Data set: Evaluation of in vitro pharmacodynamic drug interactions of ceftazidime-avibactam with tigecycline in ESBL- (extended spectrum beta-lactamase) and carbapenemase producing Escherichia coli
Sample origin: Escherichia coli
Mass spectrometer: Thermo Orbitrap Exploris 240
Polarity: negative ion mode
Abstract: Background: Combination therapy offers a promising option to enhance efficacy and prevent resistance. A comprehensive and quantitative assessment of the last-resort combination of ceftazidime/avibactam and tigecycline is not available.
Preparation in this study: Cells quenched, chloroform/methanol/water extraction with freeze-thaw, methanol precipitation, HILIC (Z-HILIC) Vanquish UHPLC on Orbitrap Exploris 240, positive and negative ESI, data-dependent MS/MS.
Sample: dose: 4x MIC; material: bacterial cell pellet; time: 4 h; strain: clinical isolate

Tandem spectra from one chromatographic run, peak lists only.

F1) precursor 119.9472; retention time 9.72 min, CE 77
61.9885 [1.000]

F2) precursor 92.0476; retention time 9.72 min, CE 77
48.9588 [0.081]
65.0146 [0.230]
92.0478 [1.000]

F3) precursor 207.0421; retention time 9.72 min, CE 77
61.9885 [1.000]
122.0647 [0.101]

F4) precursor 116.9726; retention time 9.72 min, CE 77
49.9096 [0.390]
59.0141 [0.605]
99.9258 [1.000]

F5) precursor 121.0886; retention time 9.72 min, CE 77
46.8554 [0.120]
55.0934 [0.099]
61.8085 [0.108]
77.2989 [0.132]
113.2634 [0.108]
121.0885 [1.000]

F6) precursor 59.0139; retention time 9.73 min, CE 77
59.0140 [1.000]

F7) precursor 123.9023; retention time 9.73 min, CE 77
44.4764 [0.088]
53.5049 [0.070]
72.6181 [0.083]
120.4059 [0.086]
123.9022 [1.000]

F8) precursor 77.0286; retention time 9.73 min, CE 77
45.5563 [0.065]
47.1052 [0.070]
55.4702 [0.068]
77.0286 [1.000]

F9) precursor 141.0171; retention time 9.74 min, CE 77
59.0139 [1.000]

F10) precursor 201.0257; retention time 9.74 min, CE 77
59.0139 [1.000]
157.0365 [0.057]
201.0261 [0.054]

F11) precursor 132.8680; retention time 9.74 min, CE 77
44.1491 [0.039]
52.5784 [0.043]
57.6821 [0.039]
61.1355 [0.042]
67.4676 [0.043]
78.4398 [0.036]
132.8681 [1.000]

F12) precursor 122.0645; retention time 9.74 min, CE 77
61.9885 [0.428]
65.9045 [0.075]
76.0315 [1.000]
108.8748 [0.075]
122.0647 [0.285]
